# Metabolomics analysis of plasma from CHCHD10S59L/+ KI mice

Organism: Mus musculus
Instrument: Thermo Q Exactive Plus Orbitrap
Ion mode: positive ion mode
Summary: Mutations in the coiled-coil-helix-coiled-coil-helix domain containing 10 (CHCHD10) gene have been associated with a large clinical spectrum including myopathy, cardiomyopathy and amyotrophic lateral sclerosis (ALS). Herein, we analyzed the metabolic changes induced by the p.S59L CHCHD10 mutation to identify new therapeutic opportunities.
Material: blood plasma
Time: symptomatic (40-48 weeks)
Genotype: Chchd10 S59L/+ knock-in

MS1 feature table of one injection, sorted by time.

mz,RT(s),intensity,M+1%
185.129,83,5.9e5,-
395.328,83,4.1e5,-
479.349,83,4.1e5,-
546.401,83,1.7e6,-
330.265,83,1.7e6,29
746.546,83,1.1e6,58
558.347,83,1.0e6,-
791.076,83,1.0e6,-
515.316,83,1.0e6,-
718.028,83,1.0e6,-
644.474,83,8.1e5,-
463.354,83,7.8e5,-
753.555,83,7.0e5,-
73.066,83,6.7e5,-
411.359,83,5.6e5,-
106.074,83,4.9e5,-
413.303,83,4.9e5,-
630.132,83,3.7e5,-
516.300,83,2.1e6,31
556.443,83,1.9e6,32
283.239,83,1.8e6,-
244.155,83,1.4e6,-
637.470,83,1.4e6,-
775.568,83,1.3e6,63
600.469,83,1.3e6,-
768.560,83,1.2e6,82
590.428,83,1.2e6,-
540.448,83,1.1e6,-
285.254,83,1.1e6,-
584.475,83,1.1e6,-
80.050,83,1.1e6,-
688.504,83,1.1e6,89
659.483,83,1.1e6,-
454.374,83,1.0e6,-
615.456,83,9.9e5,-
212.129,83,9.3e5,-
614.485,83,8.9e5,-
804.589,83,8.7e5,-
591.101,83,8.6e5,101
498.290,83,7.8e5,-
571.755,83,7.7e5,-
739.539,83,7.6e5,-
379.260,83,7.4e5,-
322.239,83,7.2e5,-
628.501,83,7.1e5,-
227.180,83,7.0e5,-
359.255,83,6.6e5,-
681.497,83,6.3e5,-
409.190,83,6.1e5,-
323.197,83,5.7e5,-
361.140,83,5.6e5,-
367.271,83,4.8e5,-
827.104,83,4.7e5,-
270.171,83,4.5e5,-
77.039,83,4.0e5,-
100.113,83,2.2e6,-
159.102,83,1.9e6,-
189.113,83,1.7e6,-
171.115,83,1.7e6,-
115.055,83,1.7e6,-
247.206,83,1.2e6,-
797.580,83,1.1e6,78
467.349,83,1.1e6,-
397.308,83,1.0e6,-
546.310,83,1.0e6,-
161.096,83,9.1e5,-
83.050,83,8.9e5,-
557.414,83,8.4e5,-
245.060,83,8.3e5,-
379.297,83,8.3e5,-
395.291,83,7.9e5,-
724.534,83,7.5e5,-
458.268,83,6.9e5,-
673.499,83,6.5e5,-
189.128,83,6.2e5,-
102.092,83,5.7e5,-
834.111,83,5.5e5,-
96.081,83,5.5e5,-
544.331,83,5.5e5,-
177.091,83,4.6e5,-
652.475,83,4.5e5,-
544.294,83,4.5e5,-
663.819,83,4.4e5,-
307.239,84,2.1e6,-
373.275,84,1.9e6,25
69.071,84,1.2e6,-
322.250,84,1.1e6,-
439.354,84,1.0e6,-
337.250,84,1.0e6,-
695.512,84,9.7e5,68
383.291,84,9.4e5,-
157.134,84,9.2e5,-
608.448,84,7.0e5,-
132.081,84,7.0e5,-
265.253,84,6.8e5,-
356.255,84,6.2e5,-
547.405,84,5.7e5,-
108.081,84,5.4e5,-
305.223,84,5.4e5,-
335.270,84,5.4e5,-
391.285,84,5.0e5,-
408.323,84,5.0e5,-
393.312,84,4.5e5,-
369.276,84,2.2e6,27
533.316,84,1.9e6,-
264.233,84,1.7e6,-
113.097,84,1.5e6,-
381.276,84,1.5e6,-
717.525,84,1.4e6,-
100.076,84,1.3e6,-
725.036,84,1.2e6,-
438.299,84,1.1e6,-
562.085,84,1.0e6,-
666.491,84,8.9e5,74
782.575,84,8.3e5,83
278.212,84,6.5e5,-
658.512,84,6.1e5,-
284.287,84,5.6e5,-
384.296,84,5.5e5,-
480.279,84,5.4e5,-
572.422,84,5.1e5,-
542.404,84,4.9e5,-
296.223,84,4.8e5,-
429.169,84,4.4e5,-
369.239,84,4.2e5,-
295.239,84,2.0e6,-
223.053,84,1.7e6,-
245.191,84,1.6e6,-
576.760,84,1.1e6,-
630.463,84,1.0e6,-
329.244,84,9.5e5,-
368.264,84,8.6e5,-
637.972,84,6.1e5,-
710.518,84,5.8e5,87
205.042,84,5.7e5,-
157.102,84,5.7e5,-
72.045,84,4.9e5,-
601.441,84,4.9e5,-
133.065,84,3.0e5,-
274.189,84,1.4e6,-
564.321,84,7.1e5,-
363.265,84,6.7e5,-
287.165,84,5.6e5,-
231.175,84,5.4e5,-
357.276,84,5.0e5,-
255.207,84,4.8e5,-
383.303,85,1.7e6,-
248.201,85,1.7e6,-
259.170,85,1.6e6,-
410.268,85,1.0e6,-
250.217,85,9.5e5,-
740.755,85,7.0e5,-
338.343,85,4.5e5,-
128.063,85,3.4e5,-
496.274,85,2.0e6,25
139.076,85,2.0e6,-
174.113,85,1.5e6,-
277.181,85,1.0e6,23
258.186,85,1.0e6,-
336.229,85,8.5e5,-
110.097,85,8.3e5,-
644.497,85,7.4e5,-
506.396,85,6.2e5,-
213.164,85,5.5e5,-
137.071,85,4.8e5,-
385.271,85,4.8e5,-
184.986,85,3.6e5,-
397.271,85,1.6e6,-
227.176,85,1.4e6,-
174.149,85,1.2e6,-
127.076,85,1.1e6,-
349.190,85,8.4e5,-
193.144,85,6.2e5,-
225.050,85,5.1e5,-
249.186,85,4.0e5,-
518.396,85,3.8e5,-
261.186,85,2.6e5,-
88.076,86,1.3e6,-
400.154,86,8.2e5,-
185.118,86,6.1e5,-
138.092,86,6.0e5,-
207.077,86,5.0e5,-
393.241,86,4.9e5,-
180.112,86,3.0e5,-
74.061,86,8.5e5,-
260.173,86,3.5e5,-
258.098,86,2.7e5,-
238.063,86,8.0e5,-
369.287,86,6.2e5,-
102.092,86,4.9e5,-
95.050,86,4.0e5,-
299.234,87,1.3e6,24
151.076,87,8.2e5,-
397.282,87,3.0e5,-
305.176,87,2.8e5,-
186.113,87,1.4e6,-
128.107,87,1.3e6,-
234.098,87,4.3e5,-
178.123,87,3.0e5,-
500.305,87,9.9e5,-
168.102,87,9.1e5,-
377.185,87,4.3e5,-
106.074,87,2.8e5,-
310.202,87,1.2e6,-
292.192,87,8.3e5,-
365.185,87,4.7e5,-
233.186,88,1.4e6,-
528.366,88,3.0e5,-
83.086,88,1.2e6,-
365.243,88,4.7e5,-
206.082,88,4.0e5,-
177.091,88,3.5e5,-
98.105,88,3.0e5,-
501.309,88,2.9e5,-
468.381,88,1.3e6,-
131.050,88,8.6e5,-
329.235,88,4.7e5,-
231.106,88,3.4e5,-
182.118,89,3.0e5,-
103.055,89,5.9e5,-
124.087,89,4.9e5,-
117.074,89,3.4e5,-
86.097,89,3.2e5,-
130.066,89,3.0e5,-
223.989,89,4.7e5,-
125.060,89,4.2e5,-
233.093,90,3.6e5,-
144.110,90,7.1e5,-
383.255,90,5.3e5,-
265.165,90,5.1e5,-
247.108,90,4.8e5,-
252.079,90,3.3e5,-
169.086,90,3.8e5,-
338.216,90,2.7e5,-
517.332,91,5.6e5,-
158.154,91,5.6e5,-
208.097,91,4.4e5,-
532.332,91,4.2e5,-
230.151,91,3.6e5,-
114.092,91,1.6e6,-
194.082,91,1.6e6,-
142.087,91,8.2e5,-
315.192,91,6.0e5,-
460.354,91,3.2e5,-
232.155,91,2.8e5,-
241.192,91,2.6e5,-
383.266,91,2.6e5,-
137.060,91,3.0e5,-
120.102,91,4.5e5,-
149.133,91,3.2e5,-
192.048,92,1.2e6,-
76.040,92,7.0e5,-
482.295,92,6.9e5,-
325.404,92,5.1e5,-
398.339,92,3.7e5,-
105.070,92,1.0e6,-
194.118,92,7.3e5,-
224.066,92,4.0e5,-
409.190,92,3.6e5,-
546.310,92,3.2e5,-
178.123,92,3.0e5,-
196.061,92,2.7e5,-
222.069,92,1.2e6,-
209.093,92,2.9e5,-
121.029,92,9.9e5,-
209.075,92,9.4e5,-
69.071,92,3.6e5,-
296.223,92,2.8e5,-
556.443,92,2.7e5,-
95.086,93,1.6e6,-
295.239,93,1.4e6,-
205.042,93,5.6e5,-
120.081,93,5.1e5,-
379.222,93,4.1e5,-
347.125,93,3.7e5,-
275.165,93,3.2e5,-
357.295,93,7.1e5,-
349.249,93,3.0e5,-
335.232,93,2.6e5,-
72.045,93,6.1e5,-
239.149,93,2.8e5,-
195.077,94,3.6e5,-
213.164,94,3.2e5,-
287.165,94,2.9e5,-
374.199,94,5.1e5,-
351.227,94,3.2e5,-
261.186,94,2.9e5,-
127.051,94,2.6e5,-
160.097,94,1.2e6,-
363.227,94,1.1e6,-
172.097,94,7.9e5,-
79.055,94,4.1e5,-
152.071,94,3.4e5,-
480.371,94,2.7e5,-
302.217,94,2.7e5,-
349.177,94,4.3e5,-
384.250,94,3.3e5,-
169.978,95,5.3e5,-
256.155,95,5.3e5,-
243.171,95,4.1e5,-
251.103,95,4.0e5,-
296.242,95,3.1e5,-
450.298,95,2.8e5,-
202.108,95,1.5e6,-
301.213,95,1.5e6,-
167.071,95,9.7e5,-
81.071,95,7.0e5,-
261.124,95,5.6e5,-
238.144,95,4.1e5,-
111.056,95,3.3e5,-
256.092,95,1.5e6,-
246.134,95,6.2e5,-
371.255,95,5.5e5,-
213.160,95,3.0e5,-
184.097,95,1.8e6,-
466.366,95,4.4e5,-
239.140,95,3.1e5,-
298.222,96,1.6e6,11
384.287,96,1.2e6,19
260.150,96,5.3e5,-
301.177,96,1.3e6,14
128.107,96,1.0e6,-
288.196,96,4.9e5,-
113.964,96,4.0e5,-
372.287,96,1.5e6,23
97.040,96,8.5e5,-
342.276,96,5.7e5,-
295.109,96,3.6e5,-
189.091,96,3.8e5,-
262.181,96,3.1e5,-
498.290,96,2.8e5,-
224.129,97,1.0e6,-
225.113,97,5.4e5,-
207.102,97,5.0e5,-
815.579,97,4.7e5,-
128.951,97,4.3e5,-
365.172,97,4.0e5,-
600.470,97,3.2e5,-
154.991,97,3.0e5,-
146.118,97,1.8e6,-
307.211,97,5.3e5,-
280.192,97,4.0e5,-
370.271,97,3.6e5,-
492.345,97,3.1e5,-
454.365,97,2.0e6,27
129.091,97,6.3e5,-
308.187,97,3.3e5,-
224.084,98,1.6e6,-
111.081,98,1.1e6,-
233.186,98,3.6e5,-
267.181,98,3.2e5,-
135.081,98,2.1e6,-
171.121,98,1.2e6,-
321.218,98,1.1e6,-
226.081,98,6.4e5,-
435.396,98,3.1e5,-
386.302,98,2.0e6,22
152.107,98,1.5e6,9
337.213,98,9.7e5,-
402.297,98,9.0e5,27
340.213,98,8.6e5,-
338.244,98,6.8e5,-
138.128,98,6.3e5,-
255.171,98,5.5e5,-
166.123,98,5.0e5,-
484.376,98,4.5e5,-
125.016,98,3.9e5,-
358.271,98,3.4e5,-
379.216,98,2.9e5,-
367.272,98,2.8e5,-
464.350,99,1.7e6,27
295.202,99,1.1e6,21
305.223,99,9.5e5,23
311.198,99,6.6e5,23
207.058,99,6.5e5,-
237.160,99,6.0e5,-
359.255,99,5.4e5,-
139.112,99,4.9e5,-
225.087,99,3.7e5,-
269.187,99,3.4e5,-
373.234,99,3.2e5,-
315.265,99,3.2e5,-
143.082,99,3.2e5,-
374.303,99,2.7e5,-
476.349,99,2.7e5,-
271.170,99,2.6e5,-
283.202,99,9.9e5,21
343.224,99,8.7e5,28
174.055,99,7.9e5,-
240.160,99,5.6e5,-
512.371,99,2.9e5,-
497.277,99,2.8e5,-
506.397,99,2.6e5,-
464.284,99,1.6e6,30
335.197,99,1.5e6,19
494.360,99,1.1e6,27
156.139,99,7.5e5,-
482.360,99,7.4e5,29
289.181,99,7.1e5,-
202.163,99,5.3e5,-
